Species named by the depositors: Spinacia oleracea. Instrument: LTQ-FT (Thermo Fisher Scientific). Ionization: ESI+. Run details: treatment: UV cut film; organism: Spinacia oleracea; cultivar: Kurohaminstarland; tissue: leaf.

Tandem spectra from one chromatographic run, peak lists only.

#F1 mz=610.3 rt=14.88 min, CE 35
[174.2, 4]
[195.2, 17]
[236.2, 9]
[336.1, 3]
[365.2, 15]
[366.2, 4]
[368.1, 11]
[397.2, 100]
[398.2, 27]
[434.3, 3]
[436.1, 14]
[437.1, 4]
[448.2, 99]
[449.2, 24]
[577.2, 23]
[578.3, 10]

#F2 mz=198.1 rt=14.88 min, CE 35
[181.1, 100]

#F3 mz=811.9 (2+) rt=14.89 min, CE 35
[666.2, 23]
[667.0, 14]
[679.9, 26]
[680.5, 72]
[681.4, 11]
[722.8, 15]
[723.5, 11]
[728.6, 7]
[736.7, 100]
[737.4, 69]
[788.5, 24]
[794.0, 10]
[1066.4, 8]
[1164.5, 11]
[1165.5, 24]
[1166.5, 14]
[1221.6, 7]
[1222.5, 13]

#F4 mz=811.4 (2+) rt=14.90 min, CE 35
[665.8, 14]
[666.5, 23]
[680.1, 100]
[680.9, 21]
[722.3, 11]
[723.0, 21]
[727.7, 8]
[736.2, 73]
[736.9, 99]
[788.1, 18]
[793.1, 11]
[1065.4, 12]
[1066.4, 12]
[1164.4, 26]
[1165.5, 21]
[1166.4, 8]
[1221.4, 13]
[1222.4, 13]

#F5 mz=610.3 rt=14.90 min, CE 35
[174.1, 3]
[195.1, 16]
[236.2, 10]
[365.2, 13]
[366.2, 4]
[368.3, 10]
[397.2, 89]
[398.3, 21]
[434.1, 3]
[436.1, 14]
[448.2, 100]
[449.2, 24]
[577.2, 21]
[578.3, 8]

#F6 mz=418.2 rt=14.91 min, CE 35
[148.1, 7]
[238.1, 100]
[268.2, 4]
[286.0, 8]
[382.1, 3]
[400.2, 10]

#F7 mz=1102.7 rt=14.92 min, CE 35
[339.2, 5]
[485.4, 18]
[486.3, 19]
[487.3, 7]
[607.3, 10]
[608.2, 5]
[647.2, 22]
[648.3, 25]
[665.2, 76]
[666.2, 100]
[874.7, 5]
[892.3, 6]
[893.4, 5]
[971.4, 7]
[989.4, 6]
[1044.4, 37]
[1074.5, 5]
[1084.6, 36]

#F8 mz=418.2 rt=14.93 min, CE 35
[148.2, 8]
[202.2, 3]
[238.2, 100]
[256.2, 3]
[268.2, 5]
[286.0, 12]
[400.2, 9]

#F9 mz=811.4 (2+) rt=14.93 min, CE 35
[666.1, 22]
[679.8, 37]
[680.5, 40]
[722.3, 9]
[723.1, 13]
[727.6, 7]
[736.6, 100]
[737.4, 15]
[788.0, 15]
[793.1, 8]
[994.4, 5]
[1065.3, 10]
[1066.4, 6]
[1164.5, 21]
[1165.4, 13]
[1166.5, 5]
[1221.4, 10]
[1222.5, 8]

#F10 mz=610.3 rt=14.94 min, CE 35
[174.2, 3]
[195.2, 20]
[236.2, 9]
[365.2, 14]
[366.2, 5]
[368.2, 12]
[397.2, 100]
[398.3, 27]
[434.2, 3]
[436.2, 12]
[448.2, 100]
[449.2, 24]
[577.2, 24]
[578.2, 9]

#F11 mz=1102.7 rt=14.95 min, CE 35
[339.2, 6]
[485.2, 16]
[486.2, 21]
[487.2, 8]
[607.3, 5]
[608.2, 10]
[647.2, 14]
[648.2, 25]
[665.2, 63]
[666.3, 100]
[876.2, 5]
[892.2, 8]
[893.4, 7]
[971.5, 5]
[989.3, 6]
[1044.3, 31]
[1084.3, 27]
[1084.9, 6]

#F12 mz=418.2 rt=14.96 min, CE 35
[148.1, 7]
[238.1, 100]
[268.0, 5]
[286.1, 8]
[400.0, 10]

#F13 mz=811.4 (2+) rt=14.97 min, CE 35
[666.1, 22]
[680.1, 69]
[681.0, 13]
[722.3, 7]
[723.1, 12]
[727.7, 5]
[736.6, 100]
[737.4, 17]
[788.0, 15]
[793.1, 7]
[794.0, 5]
[1065.3, 8]
[1066.4, 7]
[1164.5, 19]
[1165.5, 16]
[1166.6, 6]
[1221.4, 8]
[1222.5, 9]

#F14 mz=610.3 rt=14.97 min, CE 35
[174.2, 4]
[195.1, 19]
[224.3, 3]
[236.2, 10]
[365.2, 13]
[366.3, 5]
[368.2, 12]
[369.2, 4]
[397.2, 96]
[398.2, 30]
[434.2, 4]
[436.1, 13]
[437.2, 4]
[448.2, 100]
[449.2, 27]
[577.2, 23]
[578.3, 9]
[592.1, 4]

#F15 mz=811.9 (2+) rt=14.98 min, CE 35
[666.4, 29]
[680.2, 70]
[681.0, 41]
[722.8, 17]
[723.6, 9]
[728.1, 7]
[736.8, 100]
[737.5, 65]
[788.2, 10]
[789.0, 16]
[793.7, 12]
[1065.4, 6]
[1066.4, 7]
[1164.6, 14]
[1165.5, 25]
[1166.5, 15]
[1222.6, 12]
[1223.5, 8]

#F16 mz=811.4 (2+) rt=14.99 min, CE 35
[666.1, 26]
[667.0, 6]
[679.7, 26]
[680.4, 52]
[722.7, 17]
[723.6, 7]
[727.8, 6]
[736.6, 100]
[737.4, 24]
[788.5, 13]
[793.6, 13]
[1065.3, 9]
[1066.3, 7]
[1164.5, 16]
[1165.4, 21]
[1166.4, 6]
[1221.4, 10]
[1222.5, 11]

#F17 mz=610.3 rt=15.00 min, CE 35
[174.1, 3]
[195.1, 18]
[224.1, 3]
[236.2, 8]
[365.2, 11]
[366.3, 6]
[368.2, 12]
[397.2, 97]
[398.2, 26]
[436.2, 14]
[448.2, 100]
[449.3, 27]
[577.3, 24]
[578.2, 10]

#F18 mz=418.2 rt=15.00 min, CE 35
[147.3, 8]
[148.2, 9]
[202.1, 3]
[238.2, 100]
[250.0, 4]
[268.1, 5]
[286.1, 7]
[400.2, 16]

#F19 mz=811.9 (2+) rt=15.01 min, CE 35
[666.2, 24]
[667.0, 9]
[680.2, 70]
[680.9, 37]
[722.7, 14]
[723.5, 11]
[727.8, 7]
[736.8, 100]
[737.5, 41]
[788.4, 24]
[793.6, 9]
[1065.4, 7]
[1066.4, 10]
[1164.6, 11]
[1165.5, 22]
[1166.4, 11]
[1222.5, 11]
[1223.4, 7]

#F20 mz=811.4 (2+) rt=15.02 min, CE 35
[665.7, 7]
[666.5, 18]
[679.8, 31]
[680.4, 47]
[722.7, 20]
[727.9, 7]
[736.6, 100]
[737.5, 23]
[788.2, 13]
[788.8, 4]
[793.6, 10]
[1065.4, 8]
[1066.5, 6]
[1164.4, 17]
[1165.5, 16]
[1166.5, 7]
[1221.5, 10]
[1222.5, 12]

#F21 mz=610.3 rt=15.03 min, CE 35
[174.2, 3]
[195.2, 18]
[224.2, 3]
[236.2, 10]
[365.2, 14]
[366.2, 4]
[368.1, 10]
[397.1, 98]
[398.2, 24]
[436.1, 14]
[448.2, 100]
[449.2, 23]
[577.2, 25]
[578.2, 10]
[592.3, 4]

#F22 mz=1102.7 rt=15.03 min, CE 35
[339.2, 5]
[485.2, 14]
[486.2, 16]
[487.2, 5]
[504.4, 4]
[607.3, 10]
[608.4, 15]
[632.5, 5]
[647.2, 14]
[648.3, 22]
[664.6, 8]
[665.3, 62]
[666.3, 100]
[835.5, 4]
[892.7, 9]
[893.4, 5]
[1044.2, 31]
[1084.5, 23]

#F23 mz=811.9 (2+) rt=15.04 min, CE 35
[666.2, 26]
[667.0, 10]
[680.3, 79]
[681.0, 33]
[722.8, 20]
[723.6, 12]
[728.2, 12]
[736.7, 100]
[737.5, 55]
[788.6, 24]
[794.1, 8]
[1065.5, 8]
[1066.4, 10]
[1164.5, 11]
[1165.5, 27]
[1166.5, 11]
[1222.5, 17]
[1223.5, 8]

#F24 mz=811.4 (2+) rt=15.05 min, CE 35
[665.8, 16]
[666.5, 21]
[680.0, 100]
[680.9, 12]
[722.3, 13]
[723.0, 16]
[728.1, 10]
[736.3, 64]
[736.9, 90]
[787.7, 11]
[788.5, 18]
[793.1, 11]
[1065.3, 13]
[1066.4, 9]
[1164.5, 26]
[1165.5, 21]
[1221.4, 14]
[1222.5, 9]

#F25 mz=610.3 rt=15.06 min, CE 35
[174.1, 4]
[195.2, 17]
[224.2, 3]
[236.3, 8]
[365.3, 16]
[366.3, 6]
[368.2, 9]
[369.2, 3]
[397.2, 96]
[398.3, 30]
[436.0, 14]
[437.2, 4]
[448.2, 100]
[449.2, 24]
[577.2, 22]
[578.3, 8]
[592.3, 3]

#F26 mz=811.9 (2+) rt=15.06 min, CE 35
[666.1, 25]
[666.9, 12]
[680.2, 75]
[681.0, 36]
[722.5, 7]
[723.1, 19]
[736.7, 100]
[737.4, 62]
[788.5, 27]
[794.0, 11]
[1065.3, 7]
[1066.4, 13]
[1164.4, 12]
[1165.5, 29]
[1166.5, 12]
[1221.6, 7]
[1222.5, 16]
[1223.4, 7]

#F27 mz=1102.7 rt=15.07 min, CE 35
[339.0, 5]
[340.2, 5]
[485.2, 13]
[486.3, 23]
[487.3, 6]
[505.3, 6]
[608.3, 9]
[638.4, 4]
[646.7, 5]
[647.4, 17]
[648.2, 27]
[665.2, 63]
[666.2, 100]
[892.5, 9]
[971.3, 5]
[989.3, 7]
[1044.4, 35]
[1084.5, 45]

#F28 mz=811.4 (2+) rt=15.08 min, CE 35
[665.8, 9]
[666.5, 20]
[680.1, 66]
[680.9, 18]
[722.6, 18]
[723.3, 5]
[736.6, 100]
[737.4, 18]
[788.3, 19]
[793.1, 6]
[794.1, 7]
[1065.4, 9]
[1066.5, 8]
[1164.5, 16]
[1165.5, 18]
[1166.4, 5]
[1221.5, 8]
[1222.5, 11]

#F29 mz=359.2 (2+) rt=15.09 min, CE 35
[165.1, 16]
[336.3, 100]
[492.2, 6]
[536.1, 27]
[537.1, 4]

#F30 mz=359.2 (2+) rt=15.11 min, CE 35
[165.1, 15]
[336.2, 100]
[492.2, 6]
[536.1, 25]
[537.1, 5]

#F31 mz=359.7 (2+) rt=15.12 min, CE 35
[165.1, 16]
[336.3, 100]
[337.2, 6]
[350.5, 4]
[492.2, 6]
[536.1, 25]
[537.1, 7]

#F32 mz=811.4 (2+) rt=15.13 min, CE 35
[666.1, 23]
[679.7, 26]
[680.5, 63]
[722.7, 17]
[727.9, 10]
[736.6, 100]
[737.4, 27]
[787.8, 8]
[788.4, 16]
[793.1, 7]
[794.0, 7]
[1065.3, 9]
[1066.4, 9]
[1164.5, 21]
[1165.4, 17]
[1166.5, 6]
[1221.4, 9]
[1222.5, 12]

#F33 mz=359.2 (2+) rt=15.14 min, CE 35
[165.1, 14]
[336.3, 100]
[492.2, 8]
[536.1, 28]
[537.1, 5]

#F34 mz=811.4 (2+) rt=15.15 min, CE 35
[666.1, 25]
[667.0, 6]
[680.0, 65]
[680.9, 14]
[722.7, 20]
[727.6, 6]
[736.6, 100]
[737.5, 19]
[788.1, 15]
[788.8, 5]
[793.5, 7]
[1065.3, 8]
[1066.4, 6]
[1164.4, 21]
[1165.4, 18]
[1166.3, 5]
[1221.5, 10]
[1222.5, 12]

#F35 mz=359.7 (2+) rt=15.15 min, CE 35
[165.1, 16]
[336.3, 100]
[337.2, 5]
[350.6, 4]
[492.2, 7]
[536.1, 23]
[537.1, 9]

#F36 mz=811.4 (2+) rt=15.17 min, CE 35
[666.1, 25]
[666.9, 8]
[679.8, 37]
[680.4, 67]
[722.7, 28]
[736.2, 47]
[737.0, 100]
[787.8, 7]
[788.4, 20]
[793.1, 6]
[994.4, 6]
[1065.3, 9]
[1066.3, 11]
[1164.4, 22]
[1165.4, 22]
[1166.5, 6]
[1221.5, 13]
[1222.5, 12]

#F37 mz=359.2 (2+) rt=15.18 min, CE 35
[165.1, 15]
[336.3, 100]
[492.2, 7]
[536.1, 27]
[537.2, 4]

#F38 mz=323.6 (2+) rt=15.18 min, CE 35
[165.1, 13]
[268.2, 10]
[300.7, 100]
[421.2, 9]
[465.0, 17]

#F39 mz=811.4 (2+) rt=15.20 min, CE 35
[666.1, 29]
[667.0, 7]
[679.8, 36]
[680.5, 73]
[722.6, 24]
[727.6, 7]
[736.3, 57]
[736.9, 100]
[787.7, 7]
[788.3, 13]
[793.2, 10]
[794.1, 7]
[1065.4, 15]
[1066.4, 11]
[1164.5, 25]
[1165.5, 20]
[1221.5, 13]
[1222.4, 13]

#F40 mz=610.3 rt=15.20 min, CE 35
[174.1, 3]
[195.1, 17]
[236.1, 8]
[365.2, 14]
[366.3, 5]
[368.2, 11]
[397.2, 100]
[398.2, 21]
[436.1, 14]
[448.2, 100]
[449.3, 21]
[577.2, 22]
[578.3, 9]

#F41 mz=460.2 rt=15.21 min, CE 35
[313.1, 100]
[331.2, 7]

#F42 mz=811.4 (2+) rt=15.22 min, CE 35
[666.0, 25]
[666.9, 9]
[680.0, 95]
[680.9, 21]
[722.3, 10]
[722.9, 21]
[727.7, 7]
[736.3, 69]
[736.9, 100]
[788.1, 19]
[793.2, 12]
[994.4, 7]
[1065.4, 14]
[1066.4, 8]
[1164.4, 26]
[1165.5, 20]
[1221.5, 16]
[1222.5, 13]

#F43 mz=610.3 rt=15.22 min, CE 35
[174.2, 3]
[195.2, 18]
[236.2, 9]
[336.2, 3]
[365.2, 13]
[366.2, 4]
[368.2, 13]
[369.2, 3]
[397.2, 99]
[398.2, 25]
[434.2, 3]
[436.2, 12]
[437.3, 4]
[448.2, 100]
[449.2, 26]
[577.2, 25]
[578.3, 9]
[592.3, 4]

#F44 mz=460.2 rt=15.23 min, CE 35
[313.1, 100]
[331.2, 7]

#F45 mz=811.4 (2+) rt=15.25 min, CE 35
[665.8, 18]
[666.5, 24]
[679.7, 53]
[680.3, 55]
[680.9, 17]
[722.3, 15]
[723.1, 19]
[727.6, 8]
[736.2, 73]
[737.0, 100]
[788.1, 27]
[793.2, 11]
[1065.4, 15]
[1066.4, 10]
[1164.4, 30]
[1165.5, 24]
[1221.5, 17]
[1222.6, 11]

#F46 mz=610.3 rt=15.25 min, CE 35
[174.2, 4]
[195.1, 17]
[236.2, 10]
[365.2, 14]
[366.2, 5]
[368.2, 11]
[397.2, 100]
[398.3, 23]
[436.1, 13]
[448.2, 99]
[449.1, 24]
[577.2, 23]
[578.2, 9]
[592.2, 4]

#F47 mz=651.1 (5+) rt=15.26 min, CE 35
[279.6, 28]
[622.3, 37]
[629.8, 31]
[630.8, 41]
[631.8, 31]
[633.2, 40]
[633.9, 48]
[635.0, 29]
[637.0, 95]
[637.7, 49]
[639.0, 59]
[742.0, 30]
[771.9, 29]
[784.1, 35]
[788.7, 37]
[893.1, 30]
[898.7, 85]
[899.5, 100]

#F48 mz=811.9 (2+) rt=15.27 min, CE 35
[665.8, 7]
[666.4, 19]
[667.1, 13]
[680.2, 74]
[681.0, 31]
[723.0, 26]
[736.7, 100]
[737.4, 58]
[788.5, 26]
[793.6, 12]
[794.4, 7]
[1066.4, 11]
[1164.5, 11]
[1165.5, 24]
[1166.4, 12]
[1221.5, 6]
[1222.4, 14]
[1223.5, 7]

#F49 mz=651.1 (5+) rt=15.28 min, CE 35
[279.7, 25]
[623.9, 22]
[624.8, 25]
[629.9, 36]
[633.8, 67]
[635.1, 26]
[637.2, 96]
[638.5, 57]
[639.4, 30]
[763.3, 25]
[766.8, 22]
[769.8, 23]
[771.2, 28]
[787.7, 27]
[792.0, 26]
[796.4, 24]
[898.4, 32]
[899.3, 100]

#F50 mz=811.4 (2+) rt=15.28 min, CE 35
[666.1, 26]
[680.1, 68]
[680.9, 14]
[722.6, 19]
[727.7, 6]
[736.6, 100]
[737.4, 25]
[788.0, 13]
[793.1, 6]
[794.0, 5]
[1065.3, 7]
[1066.4, 7]
[1164.5, 17]
[1165.4, 18]
[1166.5, 6]
[1221.4, 8]
[1222.4, 9]
[1223.5, 5]

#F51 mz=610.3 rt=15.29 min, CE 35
[195.2, 16]
[236.2, 9]
[365.2, 14]
[366.3, 5]
[368.2, 12]
[397.2, 99]
[398.3, 23]
[436.0, 17]
[448.1, 100]
[449.2, 21]
[577.2, 22]
[578.2, 9]
[591.3, 3]
[592.3, 3]

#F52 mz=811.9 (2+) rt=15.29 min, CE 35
[666.2, 16]
[666.8, 9]
[680.2, 39]
[681.0, 38]
[723.0, 16]
[728.5, 5]
[737.0, 100]
[737.8, 13]
[788.3, 6]
[788.9, 11]
[793.9, 8]
[995.3, 4]
[1066.5, 7]
[1164.5, 9]
[1165.5, 17]
[1166.4, 12]
[1222.5, 9]
[1223.5, 6]

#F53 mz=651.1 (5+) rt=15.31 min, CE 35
[610.2, 14]
[625.7, 14]
[629.7, 15]
[633.7, 51]
[635.3, 19]
[636.5, 16]
[637.3, 60]
[639.0, 40]
[741.2, 15]
[755.9, 16]
[766.6, 15]
[784.7, 19]
[788.6, 21]
[789.4, 17]
[791.8, 16]
[796.7, 17]
[898.5, 19]
[899.2, 100]

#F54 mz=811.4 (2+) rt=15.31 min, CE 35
[666.1, 26]
[666.9, 8]
[680.0, 70]
[680.9, 19]
[722.3, 7]
[723.0, 18]
[736.6, 100]
[737.4, 29]
[788.1, 17]
[788.9, 7]
[793.1, 7]
[1065.4, 9]
[1066.4, 7]
[1164.4, 21]
[1165.4, 23]
[1166.5, 7]
[1221.4, 10]
[1222.4, 11]

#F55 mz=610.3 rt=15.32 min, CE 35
[195.1, 18]
[224.2, 4]
[236.1, 10]
[365.2, 15]
[366.2, 6]
[368.2, 12]
[397.2, 100]
[398.2, 27]
[436.0, 14]
[437.1, 3]
[448.1, 99]
[449.2, 26]
[577.2, 23]
[578.3, 11]
[592.3, 4]

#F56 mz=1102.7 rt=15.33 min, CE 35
[339.3, 9]
[485.2, 11]
[486.2, 17]
[487.2, 9]
[504.2, 5]
[514.4, 6]
[607.3, 8]
[608.3, 9]
[647.3, 20]
[648.4, 22]
[664.7, 11]
[665.3, 62]
[666.3, 100]
[892.5, 6]
[893.4, 11]
[989.3, 7]
[1044.5, 29]
[1084.5, 36]

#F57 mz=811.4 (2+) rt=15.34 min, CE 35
[666.1, 24]
[666.9, 6]
[680.0, 67]
[680.9, 15]
[722.6, 20]
[723.5, 5]
[727.6, 7]
[736.6, 100]
[737.4, 22]
[788.1, 14]
[793.4, 5]
[1065.4, 8]
[1066.4, 6]
[1164.5, 18]
[1165.5, 16]
[1166.5, 6]
[1221.5, 9]
[1222.5, 11]

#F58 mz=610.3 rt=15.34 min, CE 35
[174.1, 3]
[195.2, 16]
[236.1, 10]
[365.2, 15]
[366.2, 5]
[368.1, 13]
[397.2, 100]
[398.2, 25]
[436.1, 15]
[437.3, 3]
[448.2, 99]
[449.3, 23]
[577.2, 23]
[578.3, 8]
[592.2, 3]

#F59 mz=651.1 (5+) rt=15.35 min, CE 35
[279.6, 20]
[630.1, 25]
[633.6, 47]
[634.2, 27]
[635.5, 31]
[637.1, 95]
[638.4, 30]
[639.2, 31]
[756.7, 21]
[767.0, 20]
[779.9, 21]
[781.1, 18]
[789.3, 18]
[796.2, 22]
[869.8, 18]
[899.0, 100]
[899.9, 24]
[956.4, 20]

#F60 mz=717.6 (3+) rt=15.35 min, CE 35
[638.5, 18]
[644.4, 24]
[651.4, 16]
[657.5, 27]
[663.4, 50]
[683.3, 16]
[689.4, 30]
[692.8, 21]
[697.1, 28]
[698.6, 19]
[699.7, 49]
[700.3, 19]
[702.5, 100]
[705.8, 93]
[978.8, 16]
[998.4, 25]
[1007.5, 57]
[1008.5, 24]

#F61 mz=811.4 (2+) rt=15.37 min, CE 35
[665.8, 19]
[666.5, 23]
[680.1, 100]
[681.0, 18]
[722.7, 29]
[727.6, 9]
[736.3, 80]
[736.9, 92]
[788.1, 22]
[792.7, 6]
[793.6, 11]
[1065.4, 14]
[1066.4, 9]
[1164.4, 26]
[1165.5, 22]
[1166.5, 7]
[1221.5, 16]
[1222.5, 11]

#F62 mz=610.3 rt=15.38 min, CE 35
[174.2, 4]
[195.2, 19]
[224.2, 3]
[236.1, 10]
[336.1, 3]
[348.2, 3]
[365.2, 13]
[366.3, 6]
[368.1, 11]
[397.2, 98]
[398.3, 27]
[434.2, 3]
[436.1, 15]
[448.1, 100]
[449.2, 25]
[577.2, 24]
[578.2, 10]
[591.3, 4]

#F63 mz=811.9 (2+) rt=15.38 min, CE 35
[666.2, 25]
[667.1, 7]
[680.1, 56]
[680.9, 31]
[722.8, 16]
[723.5, 10]
[728.4, 6]
[736.8, 100]
[737.5, 43]
[788.5, 23]
[793.6, 11]
[1065.5, 5]
[1066.4, 7]
[1164.5, 10]
[1165.5, 26]
[1166.4, 11]
[1222.5, 12]
[1223.5, 6]

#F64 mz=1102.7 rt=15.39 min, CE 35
[339.1, 5]
[340.0, 8]
[485.3, 10]
[486.4, 16]
[487.4, 6]
[504.8, 8]
[607.4, 11]
[608.3, 14]
[647.3, 15]
[648.4, 26]
[665.2, 75]
[666.3, 100]
[745.4, 5]
[834.8, 7]
[892.2, 7]
[893.4, 9]
[1044.2, 28]
[1084.5, 40]

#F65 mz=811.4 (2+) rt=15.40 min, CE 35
[665.8, 12]
[666.5, 14]
[679.8, 40]
[680.5, 42]
[722.6, 19]
[728.0, 6]
[736.5, 100]
[737.4, 18]
[788.1, 17]
[793.1, 8]
[794.0, 4]
[1065.4, 9]
[1066.4, 6]
[1164.4, 21]
[1165.4, 14]
[1166.5, 5]
[1221.5, 10]
[1222.5, 9]

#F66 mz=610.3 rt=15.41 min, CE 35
[174.1, 3]
[195.1, 19]
[224.1, 3]
[236.2, 9]
[365.2, 16]
[366.2, 5]
[368.3, 12]
[369.3, 3]
[397.2, 93]
[398.2, 33]
[436.0, 13]
[437.3, 3]
[448.2, 100]
[449.3, 33]
[577.2, 23]
[578.3, 11]
[592.3, 4]

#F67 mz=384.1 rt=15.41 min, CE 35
[252.1, 100]

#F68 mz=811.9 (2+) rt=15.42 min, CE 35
[666.1, 15]
[666.8, 12]
[680.1, 49]
[681.0, 43]
[722.8, 14]
[723.4, 11]
[736.3, 12]
[737.1, 100]
[737.9, 12]
[788.2, 9]
[789.0, 16]
[793.6, 11]
[1066.3, 11]
[1164.7, 11]
[1165.6, 17]
[1166.5, 13]
[1222.5, 9]
[1223.5, 10]

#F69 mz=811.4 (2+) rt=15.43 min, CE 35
[666.1, 40]
[667.0, 7]
[679.7, 49]
[680.5, 64]
[722.6, 25]
[728.0, 10]
[736.3, 61]
[736.9, 100]
[788.1, 22]
[793.1, 12]
[994.4, 9]
[1065.4, 13]
[1066.4, 11]
[1164.5, 27]
[1165.5, 21]
[1166.5, 7]
[1221.5, 12]
[1222.5, 14]

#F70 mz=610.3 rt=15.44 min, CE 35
[174.2, 3]
[195.1, 17]
[224.2, 3]
[236.1, 9]
[365.2, 12]
[366.2, 5]
[368.1, 11]
[397.2, 100]
[398.2, 22]
[434.2, 3]
[436.1, 15]
[448.2, 98]
[449.2, 21]
[577.3, 26]
[578.3, 8]
[591.4, 3]

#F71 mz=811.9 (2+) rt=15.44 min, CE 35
[666.2, 22]
[667.0, 15]
[680.2, 64]
[680.9, 29]
[681.5, 9]
[723.1, 24]
[728.5, 8]
[736.7, 100]
[737.4, 64]
[788.3, 13]
[789.0, 12]
[793.6, 11]
[1066.4, 9]
[1164.5, 13]
[1165.5, 23]
[1166.5, 14]
[1222.6, 13]
[1223.5, 7]

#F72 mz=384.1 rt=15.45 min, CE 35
[252.1, 100]

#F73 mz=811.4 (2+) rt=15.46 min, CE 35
[666.1, 20]
[667.0, 6]
[680.1, 75]
[680.9, 13]
[722.6, 21]
[727.7, 6]
[736.6, 100]
[737.4, 20]
[788.1, 12]
[793.1, 7]
[793.9, 8]
[1065.4, 8]
[1066.4, 9]
[1164.5, 16]
[1165.4, 19]
[1166.4, 7]
[1221.5, 9]
[1222.5, 12]

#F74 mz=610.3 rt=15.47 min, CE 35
[195.1, 19]
[224.1, 4]
[236.2, 9]
[365.2, 13]
[366.2, 6]
[368.2, 11]
[369.2, 3]
[397.2, 99]
[398.2, 24]
[436.0, 13]
[448.2, 100]
[449.2, 23]
[577.2, 23]
[578.2, 9]
[591.3, 3]
[592.2, 3]
